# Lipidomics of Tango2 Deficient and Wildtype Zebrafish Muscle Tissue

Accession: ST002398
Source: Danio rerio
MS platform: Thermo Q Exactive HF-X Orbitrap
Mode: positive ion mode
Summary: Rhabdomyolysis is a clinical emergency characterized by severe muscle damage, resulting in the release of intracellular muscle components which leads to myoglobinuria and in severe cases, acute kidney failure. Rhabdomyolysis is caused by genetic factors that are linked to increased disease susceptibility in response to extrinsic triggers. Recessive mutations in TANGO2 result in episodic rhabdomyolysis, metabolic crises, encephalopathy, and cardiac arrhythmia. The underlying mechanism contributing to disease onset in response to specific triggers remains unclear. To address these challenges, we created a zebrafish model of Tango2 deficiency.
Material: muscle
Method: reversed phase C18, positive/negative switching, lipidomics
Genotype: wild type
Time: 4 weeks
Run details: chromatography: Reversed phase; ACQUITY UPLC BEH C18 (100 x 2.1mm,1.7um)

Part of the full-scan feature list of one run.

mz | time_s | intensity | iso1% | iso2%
840.6470 | 756 | 7.4e6 | - | -
760.6213 | 756 | 4.8e6 | - | -
1723.4691 | 756 | 3.2e6 | - | -
882.6972 | 757 | 4.1e7 | 60 | -
866.6606 | 757 | 2.2e7 | 51 | -
607.5630 | 757 | 1.5e7 | 43 | -
369.3367 | 757 | 1.4e7 | 21 | -
839.7039 | 757 | 1.2e7 | 48 | -
983.7943 | 757 | 9.1e6 | 52 | -
879.6470 | 757 | 4.6e6 | - | -
226.1356 | 757 | 3.9e6 | - | -
581.4573 | 757 | 3.3e6 | - | -
810.6607 | 759 | 5.8e7 | 57 | 16
680.6557 | 759 | 4.5e7 | 46 | -
947.7719 | 759 | 4.2e7 | 66 | 27
860.7218 | 759 | 3.9e7 | 55 | -
874.6929 | 759 | 3.9e7 | 62 | -
911.7537 | 759 | 2.5e7 | - | -
921.7559 | 759 | 2.4e7 | - | -
1074.7895 | 759 | 1.9e7 | 67 | 32
956.7384 | 759 | 1.7e7 | - | -
974.7488 | 759 | 1.5e7 | 58 | -
628.6025 | 759 | 1.4e7 | 47 | -
866.7290 | 759 | 1.1e7 | - | -
893.7216 | 759 | 1.1e7 | - | -
996.7325 | 759 | 1.1e7 | - | -
967.7978 | 759 | 6.8e6 | - | -
793.6348 | 759 | 6.5e6 | 68 | -
877.6899 | 759 | 6.0e6 | - | -
941.7817 | 759 | 5.8e6 | 49 | -
674.6444 | 759 | 4.8e6 | 52 | -
857.6714 | 759 | 4.1e6 | - | -
1023.7852 | 759 | 4.0e6 | 58 | -
337.2738 | 759 | 3.3e6 | - | -
989.7803 | 759 | 2.9e6 | - | -
901.7271 | 759 | 2.8e6 | - | -
922.7222 | 760 | 6.0e7 | 62 | 19
657.5832 | 760 | 8.3e6 | - | -
805.7032 | 760 | 6.4e6 | - | -
654.6394 | 761 | 4.9e7 | 43 | 36
932.7116 | 761 | 2.6e7 | 58 | -
867.7337 | 761 | 2.0e7 | 53 | -
682.6721 | 761 | 8.1e6 | - | -
612.6081 | 763 | 4.1e7 | 49 | -
684.6498 | 763 | 4.0e7 | 53 | 11
670.6102 | 763 | 3.2e7 | 50 | -
917.6636 | 763 | 2.9e7 | 56 | 20
946.7257 | 763 | 2.6e7 | 51 | 79
666.6397 | 763 | 2.4e7 | 42 | -
933.6381 | 763 | 1.8e7 | 64 | 25
822.6619 | 763 | 1.5e7 | - | -
839.6846 | 763 | 1.3e7 | - | -
541.4256 | 763 | 1.0e7 | 41 | -
1303.2647 | 763 | 7.8e6 | - | -
600.6086 | 763 | 7.5e6 | 41 | -
784.6461 | 763 | 6.5e6 | - | -
634.6136 | 763 | 5.8e6 | 57 | -
866.7004 | 763 | 5.1e6 | - | -
692.6556 | 763 | 4.3e6 | - | -
968.7375 | 763 | 4.1e6 | - | -
986.7769 | 763 | 3.2e6 | - | -
858.6089 | 763 | 3.1e6 | - | -
252.2686 | 763 | 3.0e6 | - | -
850.6746 | 764 | 5.8e7 | 51 | 17
821.7080 | 764 | 4.0e7 | 48 | 14
828.6933 | 764 | 3.3e7 | 54 | -
883.6219 | 764 | 2.9e7 | 60 | 22
848.6771 | 764 | 1.9e7 | 47 | -
834.7012 | 764 | 1.8e7 | 51 | -
797.6904 | 764 | 1.4e7 | - | -
617.4570 | 764 | 1.3e7 | 42 | -
828.6490 | 764 | 1.2e7 | 38 | -
1630.3962 | 764 | 9.7e6 | - | -
687.6292 | 764 | 9.1e6 | 64 | -
778.6089 | 764 | 8.0e6 | - | -
904.7504 | 764 | 5.2e6 | - | -
762.6362 | 764 | 5.1e6 | - | -
593.5495 | 764 | 4.7e6 | - | -
894.7273 | 764 | 3.7e6 | - | -
973.7921 | 764 | 3.4e6 | - | -
1499.2971 | 764 | 3.2e6 | - | -
769.7787 | 764 | 3.0e6 | - | -
962.7242 | 765 | 4.8e7 | 68 | 23
918.7218 | 765 | 1.4e7 | - | -
895.7386 | 765 | 1.3e7 | - | -
841.6331 | 765 | 1.2e7 | - | -
808.6471 | 765 | 5.2e6 | 73 | -
236.2373 | 765 | 5.1e6 | - | -
385.2735 | 765 | 5.0e6 | - | -
968.7985 | 765 | 4.8e6 | - | -
771.7952 | 765 | 3.9e6 | - | -
799.7911 | 765 | 3.4e6 | - | -
889.7660 | 765 | 3.1e6 | - | -
1502.4100 | 765 | 3.0e6 | - | -
920.7094 | 767 | 4.9e7 | 57 | -
886.7504 | 767 | 4.1e7 | 65 | -
586.5924 | 767 | 3.3e7 | 39 | -
622.6137 | 767 | 3.2e7 | 47 | 12
644.5955 | 767 | 2.5e7 | 41 | -
820.7040 | 767 | 2.4e7 | - | -
628.6222 | 767 | 2.4e7 | - | -
802.6327 | 767 | 1.2e7 | 48 | -
661.6133 | 767 | 1.1e7 | 55 | -
658.6492 | 767 | 8.9e6 | - | -
574.5922 | 767 | 6.2e6 | - | -
846.2937 | 768 | 1.2e7 | 85 | 67
798.6594 | 768 | 1.1e7 | 55 | 18
908.7906 | 768 | 8.9e6 | - | -
614.4866 | 768 | 8.5e6 | - | -
389.3052 | 768 | 6.3e6 | - | -
619.5657 | 768 | 3.6e6 | - | -
905.6645 | 768 | 3.5e6 | - | -
663.4994 | 768 | 2.8e6 | - | -
936.7680 | 769 | 2.5e7 | 60 | 36
879.7442 | 769 | 1.6e7 | 60 | -
962.7813 | 769 | 1.5e7 | 58 | 28
861.7414 | 769 | 9.2e6 | - | -
694.6714 | 769 | 9.2e6 | - | -
683.6078 | 769 | 4.4e6 | - | -
682.6527 | 769 | 4.1e6 | - | -
905.7593 | 769 | 3.9e6 | 68 | -
397.3677 | 769 | 3.0e6 | - | -
812.7013 | 771 | 3.3e7 | 59 | -
900.7080 | 771 | 2.2e7 | 69 | -
633.6380 | 771 | 1.9e7 | - | -
974.7557 | 771 | 1.5e7 | 71 | 31
819.7145 | 771 | 1.2e7 | - | -
983.8751 | 771 | 1.1e7 | - | -
614.6236 | 771 | 8.7e6 | - | -
971.7963 | 771 | 6.3e6 | - | -
842.6324 | 771 | 6.2e6 | - | -
1000.7708 | 771 | 5.9e6 | - | -
970.7862 | 771 | 5.6e6 | - | -
1279.3541 | 771 | 3.5e6 | - | -
810.6604 | 772 | 4.8e7 | 57 | -
944.7338 | 772 | 3.5e7 | 72 | -
877.6873 | 772 | 2.0e7 | - | -
930.7499 | 772 | 1.6e7 | 86 | 24
853.7273 | 772 | 1.5e7 | 63 | 104
853.6706 | 772 | 1.4e7 | 64 | -
819.6508 | 772 | 1.3e7 | 59 | -
929.7338 | 772 | 1.2e7 | - | -
980.2781 | 772 | 8.3e6 | 94 | 96
972.7949 | 772 | 8.1e6 | - | -
972.7440 | 772 | 7.8e6 | - | -
611.4676 | 772 | 7.1e6 | 42 | -
867.7484 | 772 | 6.1e6 | - | -
857.6061 | 772 | 5.5e6 | - | -
958.7841 | 772 | 5.1e6 | - | -
879.7012 | 772 | 4.9e6 | - | -
815.6180 | 772 | 4.8e6 | - | -
1573.4317 | 772 | 4.0e6 | 100 | -
646.6360 | 772 | 3.3e6 | - | -
675.5927 | 773 | 3.3e7 | 45 | 11
921.6914 | 773 | 2.4e7 | - | -
874.7453 | 773 | 8.4e6 | 54 | -
663.6466 | 773 | 6.6e6 | - | -
407.3157 | 773 | 4.4e6 | - | -
587.4678 | 773 | 4.1e6 | - | -
1797.4876 | 773 | 3.5e6 | - | -
964.9103 | 773 | 3.3e6 | - | -
950.7263 | 773 | 2.8e6 | - | -
899.7596 | 773 | 2.8e6 | - | -
650.6448 | 775 | 2.8e7 | 48 | -
943.6803 | 775 | 2.0e7 | 67 | -
643.4723 | 775 | 1.2e7 | 47 | -
850.7484 | 775 | 1.1e7 | - | -
959.6530 | 775 | 1.0e7 | 78 | -
1128.3171 | 775 | 9.1e6 | - | -
856.7389 | 775 | 8.0e6 | - | -
900.7646 | 775 | 7.1e6 | 66 | -
368.4253 | 775 | 6.9e6 | - | -
278.2844 | 775 | 6.1e6 | - | -
1500.4115 | 775 | 5.7e6 | - | -
1202.3360 | 775 | 5.0e6 | - | -
695.6752 | 775 | 4.9e6 | - | -
817.7160 | 776 | 5.4e7 | 56 | -
813.5689 | 776 | 3.5e7 | 65 | 18
598.4916 | 776 | 3.1e7 | - | -
565.4255 | 776 | 2.6e7 | 39 | -
946.7289 | 776 | 2.4e7 | 68 | -
868.6511 | 776 | 2.0e7 | - | -
642.6169 | 776 | 1.5e7 | - | -
993.6950 | 776 | 5.5e6 | - | -
868.7512 | 776 | 3.2e6 | - | -
885.6281 | 776 | 3.1e6 | - | -
581.4568 | 777 | 2.7e7 | 40 | -
591.4413 | 777 | 1.4e7 | 38 | -
881.6634 | 777 | 1.1e7 | 65 | -
898.7592 | 777 | 6.9e6 | - | -
861.6848 | 777 | 6.8e6 | - | -
801.8060 | 777 | 4.6e6 | - | -
857.7261 | 777 | 4.0e6 | - | -
517.4255 | 779 | 4.9e7 | 32 | -
668.6554 | 779 | 4.6e7 | 45 | 12
698.6660 | 779 | 4.5e7 | 47 | 11
644.6344 | 779 | 3.3e7 | 56 | 13
795.6503 | 779 | 2.6e7 | 58 | 20
624.6297 | 779 | 2.3e7 | 41 | -
817.6311 | 779 | 1.8e7 | 55 | -
